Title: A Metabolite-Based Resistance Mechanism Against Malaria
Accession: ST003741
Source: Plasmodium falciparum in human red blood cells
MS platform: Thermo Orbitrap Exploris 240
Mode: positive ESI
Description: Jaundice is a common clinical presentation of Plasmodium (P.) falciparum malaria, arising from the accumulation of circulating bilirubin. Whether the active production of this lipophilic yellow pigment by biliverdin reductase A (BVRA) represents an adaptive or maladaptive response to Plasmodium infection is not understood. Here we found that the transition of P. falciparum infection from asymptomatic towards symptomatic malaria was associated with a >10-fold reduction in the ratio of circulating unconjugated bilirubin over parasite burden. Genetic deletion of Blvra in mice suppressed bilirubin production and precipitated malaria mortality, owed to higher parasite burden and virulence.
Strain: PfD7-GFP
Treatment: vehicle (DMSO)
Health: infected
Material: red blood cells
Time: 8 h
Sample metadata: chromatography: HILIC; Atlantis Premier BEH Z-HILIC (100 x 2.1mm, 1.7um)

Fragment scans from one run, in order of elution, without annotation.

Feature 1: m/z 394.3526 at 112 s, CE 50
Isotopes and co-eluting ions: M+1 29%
101.0109 97
272.3006 100
280.0396 90

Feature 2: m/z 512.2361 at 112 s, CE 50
79.9573 87
149.0363 100
242.8277 85
355.1783 97

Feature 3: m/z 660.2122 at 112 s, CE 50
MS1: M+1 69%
250.8822 21
402.8301 23
497.1451 35
498.1517 57
553.1475 21
557.1629 81
616.1785 100

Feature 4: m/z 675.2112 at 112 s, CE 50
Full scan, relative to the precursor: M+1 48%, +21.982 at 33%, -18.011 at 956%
92.5703 67
355.0582 75
498.1427 74
557.1611 100

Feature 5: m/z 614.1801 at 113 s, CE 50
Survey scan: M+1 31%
466.1067 5
480.1227 8
481.1306 15
494.1395 3
495.1464 50
496.1543 85
555.1674 78
614.1806 100

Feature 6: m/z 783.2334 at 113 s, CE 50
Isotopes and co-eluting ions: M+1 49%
483.1273 9
497.1419 28
498.1497 42
557.1628 63
616.1758 100

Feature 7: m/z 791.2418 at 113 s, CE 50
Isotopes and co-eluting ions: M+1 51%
101.8683 16
297.2386 18
497.1440 55
498.1486 59
557.1625 69
616.1736 100
642.1816 30
659.2341 18

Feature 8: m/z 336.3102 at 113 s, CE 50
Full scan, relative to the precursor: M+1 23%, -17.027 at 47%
52.4034 77
105.1120 72
174.4756 69
175.0985 100
245.6618 77
292.8238 68

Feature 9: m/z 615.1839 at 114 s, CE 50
467.1096 7
480.1229 4
481.1270 13
482.1330 17
483.1342 4
495.1458 11
496.1506 57
497.1556 82
498.1497 25
555.1692 5
556.1704 83
557.1623 21
615.1841 100

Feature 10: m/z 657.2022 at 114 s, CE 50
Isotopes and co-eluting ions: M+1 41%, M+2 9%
92.9020 100
153.1976 100
163.8278 83
374.6880 92

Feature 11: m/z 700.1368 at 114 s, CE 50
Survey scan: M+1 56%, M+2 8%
140.8756 82
161.0717 74
182.2297 62
337.2886 70
420.9972 77
498.1478 100
526.9363 73
527.5696 81

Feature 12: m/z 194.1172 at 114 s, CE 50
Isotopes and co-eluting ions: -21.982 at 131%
56.9603 23
58.0650 31
107.0492 27
135.0445 100
194.1175 70

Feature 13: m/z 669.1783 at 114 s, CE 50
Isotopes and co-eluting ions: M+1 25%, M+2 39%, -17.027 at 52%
79.3212 65
168.3927 61
308.1276 60
616.1826 100

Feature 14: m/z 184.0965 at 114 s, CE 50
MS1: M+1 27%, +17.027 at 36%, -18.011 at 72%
51.1417 54
51.3759 50
107.2203 54
124.0763 100
163.3531 48
170.9663 59
179.0649 50

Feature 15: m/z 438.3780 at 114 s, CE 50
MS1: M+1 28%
133.0857 100
268.0674 77
270.9782 75
272.7402 96

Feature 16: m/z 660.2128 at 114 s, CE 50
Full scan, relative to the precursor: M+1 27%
76.8971 19
483.1234 29
485.1440 62
497.1423 46
498.1503 100
499.1572 30
544.1570 42
557.1627 42
558.1671 32
616.1814 46
617.1731 45

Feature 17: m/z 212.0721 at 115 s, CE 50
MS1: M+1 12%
58.0651 37
94.0653 21
122.0608 15
150.0549 100

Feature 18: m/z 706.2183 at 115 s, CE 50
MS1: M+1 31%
92.1107 62
271.9493 59
406.2237 63
498.1439 63
558.1692 85
617.1792 100

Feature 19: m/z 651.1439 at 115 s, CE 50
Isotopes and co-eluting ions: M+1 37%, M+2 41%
206.0118 12
338.7930 15
339.2816 14
482.1236 19
483.1244 48
497.1445 43
498.1510 39
541.1351 22
542.1406 25
557.1645 44
615.1711 100
615.2870 18
616.1730 17
651.1487 38

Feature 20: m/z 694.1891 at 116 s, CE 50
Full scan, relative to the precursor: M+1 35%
482.1183 7
483.1263 11
497.1408 30
498.1496 47
557.1627 69
616.1759 100

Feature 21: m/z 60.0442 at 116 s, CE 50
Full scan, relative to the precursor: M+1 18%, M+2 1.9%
43.0178 36
60.0443 100

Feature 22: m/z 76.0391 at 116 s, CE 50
63.0305 24
76.0393 100

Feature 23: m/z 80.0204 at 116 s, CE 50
45.9376 18
62.0103 23
62.0140 68
63.9978 74
64.9972 42
65.0011 45
80.0204 100

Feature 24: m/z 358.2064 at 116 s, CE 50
79.1592 96
98.8518 91
119.3467 100

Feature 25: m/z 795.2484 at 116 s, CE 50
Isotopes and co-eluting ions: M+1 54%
158.0194 22
196.1202 29
234.8471 23
497.1440 40
498.1533 60
541.1824 24
557.1603 78
616.1730 100

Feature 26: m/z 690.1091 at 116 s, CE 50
497.1406 35
498.1514 50
557.1666 100
616.1750 70

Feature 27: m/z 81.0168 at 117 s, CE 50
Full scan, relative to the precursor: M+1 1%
42.0337 3
63.0065 10
64.0144 2
65.9935 19
81.0169 100

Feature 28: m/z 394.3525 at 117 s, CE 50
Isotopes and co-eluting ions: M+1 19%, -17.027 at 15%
50.8666 69
84.7850 73
91.6230 68
152.3621 67
226.2521 56
228.4251 80
394.3500 100

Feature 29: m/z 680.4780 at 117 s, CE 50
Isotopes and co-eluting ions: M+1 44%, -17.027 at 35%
107.2735 100
138.1495 91
192.2862 88
215.1274 80
233.9760 98

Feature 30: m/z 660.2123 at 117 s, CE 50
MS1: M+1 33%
131.9925 18
346.7936 21
497.1439 47
498.1469 50
514.1674 20
557.1680 76
616.1799 100

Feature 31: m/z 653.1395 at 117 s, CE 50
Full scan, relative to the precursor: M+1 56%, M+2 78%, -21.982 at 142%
73.9264 36
80.9816 40
257.9357 43
326.9684 44
481.1138 44
497.1413 51
542.1392 48
548.5699 44
615.1694 100
636.4469 51

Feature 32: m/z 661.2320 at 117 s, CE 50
210.0230 24
484.1318 39
485.1455 54
497.1425 42
498.1500 89
499.1537 27
544.1555 62
557.1649 100
558.1658 36
602.1528 22
616.1794 63
617.1806 47

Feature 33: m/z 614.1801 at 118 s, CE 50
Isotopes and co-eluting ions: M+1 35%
466.1074 4
480.1219 8
481.1303 15
494.1366 5
495.1465 50
496.1542 81
555.1672 80
614.1803 100

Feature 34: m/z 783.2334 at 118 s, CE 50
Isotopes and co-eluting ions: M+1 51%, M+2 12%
483.1267 10
497.1415 36
498.1495 61
557.1624 73
616.1754 100

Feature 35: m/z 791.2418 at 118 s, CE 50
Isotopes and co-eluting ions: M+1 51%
109.9316 12
187.8027 11
381.8832 10
497.1407 22
498.1519 55
533.5151 10
557.1604 94
616.1739 100
642.1646 11
764.0539 11

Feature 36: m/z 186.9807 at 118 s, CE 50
48.9978 36
57.0175 40
85.0284 43
118.9674 61
119.9754 100

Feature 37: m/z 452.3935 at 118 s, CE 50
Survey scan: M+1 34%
68.9664 94
89.0600 97
112.1049 84
152.8752 100
418.2995 82

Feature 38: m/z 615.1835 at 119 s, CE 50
467.1119 5
481.1226 10
482.1325 16
483.1312 7
495.1445 12
496.1496 57
497.1559 82
498.1509 18
555.1649 5
556.1711 76
556.2827 3
557.1624 23
615.1838 100

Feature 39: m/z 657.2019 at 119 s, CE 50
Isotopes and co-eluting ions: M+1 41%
69.1372 72
172.8111 82
201.5500 79
300.4271 88
389.0886 89
466.4126 100

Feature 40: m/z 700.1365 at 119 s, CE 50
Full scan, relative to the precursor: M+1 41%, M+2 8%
95.4144 65
151.3787 68
192.5106 68
245.4790 73
423.0889 76
498.1512 100
687.3243 77

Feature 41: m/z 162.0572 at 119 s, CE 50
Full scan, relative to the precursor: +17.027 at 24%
40.9057 58
44.9794 85
87.0261 100
102.9358 63

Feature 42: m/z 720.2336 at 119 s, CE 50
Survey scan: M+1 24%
91.9857 36
225.0540 41
357.3707 37
498.1467 94
557.1642 100
616.1779 98

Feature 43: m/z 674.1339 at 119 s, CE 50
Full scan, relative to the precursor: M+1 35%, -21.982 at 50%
94.0957 17
127.9825 20
177.0576 18
381.9632 19
497.1360 38
498.1475 49
521.1454 24
557.1624 49
580.8519 19
594.1672 21
616.1706 100

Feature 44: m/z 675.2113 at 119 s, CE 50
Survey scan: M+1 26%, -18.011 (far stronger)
120.9223 77
411.2447 87
498.1435 93
558.1683 100

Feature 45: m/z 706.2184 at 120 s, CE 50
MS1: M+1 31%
85.3141 87
121.3609 79
124.6388 82
201.7211 100
232.9347 90
245.7405 97
330.6016 84
573.3315 84

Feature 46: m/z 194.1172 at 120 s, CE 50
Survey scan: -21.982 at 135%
58.0651 28
71.6345 23
96.1471 20
97.7324 23
98.8096 19
113.3886 20
135.0439 100
188.7048 20
194.1178 50

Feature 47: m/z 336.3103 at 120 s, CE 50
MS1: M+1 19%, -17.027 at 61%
102.8344 88
126.5444 90
271.0479 100

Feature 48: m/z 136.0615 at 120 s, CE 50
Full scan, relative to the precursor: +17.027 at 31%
91.0545 15
136.0616 100

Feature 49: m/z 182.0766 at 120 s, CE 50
42.1588 86
42.5455 80
44.5268 84
47.5903 100
49.2831 81
54.1417 84
146.4779 85

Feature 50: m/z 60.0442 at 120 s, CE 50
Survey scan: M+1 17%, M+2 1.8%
43.0178 31
60.0443 100

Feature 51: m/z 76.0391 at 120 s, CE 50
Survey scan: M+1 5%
41.2910 26
76.0393 100

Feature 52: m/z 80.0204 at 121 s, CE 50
42.0339 38
59.9358 29
62.0141 68
63.9977 89
64.9971 52
65.0011 57
77.1072 27
80.0206 100

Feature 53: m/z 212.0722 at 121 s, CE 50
58.0652 100
83.8262 48
130.4456 45
150.0547 90

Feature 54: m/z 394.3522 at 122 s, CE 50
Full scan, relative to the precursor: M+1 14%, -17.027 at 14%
89.0605 100
142.0686 87
261.8599 89
326.9499 86

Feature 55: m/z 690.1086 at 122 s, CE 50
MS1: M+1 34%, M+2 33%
150.9942 36
201.2315 30
483.1311 34
498.1517 90
510.8925 34
556.1606 30
557.1637 95
616.1769 100

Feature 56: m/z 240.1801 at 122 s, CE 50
51.5941 100
82.1798 88
195.5732 94
197.9144 87
235.5570 95

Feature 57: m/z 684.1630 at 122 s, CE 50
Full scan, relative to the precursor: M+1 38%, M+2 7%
73.0468 7
324.2373 6
474.7910 6
498.1532 20
521.1384 100
550.1775 10
562.1643 9
579.1470 12
594.1694 64
612.1740 12
638.1564 15
656.1661 24

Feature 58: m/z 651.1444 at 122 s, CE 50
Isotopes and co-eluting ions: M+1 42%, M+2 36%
463.3090 8
467.1035 9
468.1063 11
481.1102 12
482.1194 33
483.1259 37
497.1396 40
498.1513 26
541.1336 20
542.1423 20
557.1606 43
592.1328 17
615.1686 100
616.1721 15
651.1499 23

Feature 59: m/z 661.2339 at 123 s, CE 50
369.2459 28
382.0903 27
483.1254 41
484.1382 34
485.1427 41
497.1492 63
498.1479 100
544.1599 45
557.1624 60
608.1243 31
616.1724 55
617.1803 66

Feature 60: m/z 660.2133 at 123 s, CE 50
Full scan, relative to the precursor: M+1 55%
110.9008 24
497.1386 40
498.1501 82
557.1647 81
616.1794 100

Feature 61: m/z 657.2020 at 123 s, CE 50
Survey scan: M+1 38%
75.5432 82
89.0096 100
192.6066 90
395.0961 93

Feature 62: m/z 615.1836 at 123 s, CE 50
467.1029 5
480.1235 4
481.1287 11
482.1317 15
483.1293 6
495.1450 12
496.1505 52
497.1552 83
498.1498 22
555.1655 7
556.1709 78
556.2805 4
557.1649 20
615.1837 100

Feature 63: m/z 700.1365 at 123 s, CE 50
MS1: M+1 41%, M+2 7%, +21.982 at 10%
88.7638 74
90.5535 80
174.8634 100
221.0841 83
626.1740 83

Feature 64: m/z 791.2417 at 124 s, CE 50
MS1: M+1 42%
95.7871 33
98.3532 41
166.4869 35
377.5533 41
498.1441 62
557.1635 95
616.1796 100

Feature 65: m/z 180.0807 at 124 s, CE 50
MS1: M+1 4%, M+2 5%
55.0542 32
61.0017 29
72.0697 19
73.0779 73
80.9658 16
87.0261 100
90.0001 25
108.0109 22
180.0806 37

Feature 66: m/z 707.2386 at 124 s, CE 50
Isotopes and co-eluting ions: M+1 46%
109.2762 81
140.5061 87
236.7944 87
389.8061 87
558.1627 100

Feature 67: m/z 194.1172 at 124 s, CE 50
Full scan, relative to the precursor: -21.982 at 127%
58.0652 61
104.0477 26
135.0443 99
194.1187 100

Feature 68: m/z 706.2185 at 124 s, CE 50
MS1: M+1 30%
80.0805 25
129.0905 24
212.8612 26
498.1472 33
557.1643 67
616.1749 100

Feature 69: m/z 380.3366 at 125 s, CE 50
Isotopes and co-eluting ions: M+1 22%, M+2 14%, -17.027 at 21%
54.6599 100
59.2269 96
65.5761 89
75.2549 91
77.2390 89
126.5854 86

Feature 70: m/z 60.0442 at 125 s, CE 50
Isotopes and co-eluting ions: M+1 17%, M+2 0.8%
43.0178 30
60.0443 100

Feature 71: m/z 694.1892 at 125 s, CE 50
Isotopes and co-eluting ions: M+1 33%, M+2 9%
148.0676 7
162.8905 6
271.0530 7
483.1277 16
497.1436 32
498.1519 57
557.1630 74
616.1783 100
678.5386 7

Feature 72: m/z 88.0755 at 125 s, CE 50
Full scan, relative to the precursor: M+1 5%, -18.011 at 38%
70.0652 46
88.0757 100

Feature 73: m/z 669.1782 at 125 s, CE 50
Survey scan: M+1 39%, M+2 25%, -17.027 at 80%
101.1162 43
330.3862 51
395.3284 56
498.1533 87
557.1567 100
616.1779 87

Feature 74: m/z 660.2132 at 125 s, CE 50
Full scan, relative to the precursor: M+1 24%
164.0294 22
483.1266 26
484.1367 42
485.1448 57
497.1461 40
498.0646 21
498.1440 100
499.1564 26
544.1572 50
557.1665 80
566.7639 22
616.1716 39
617.1837 65
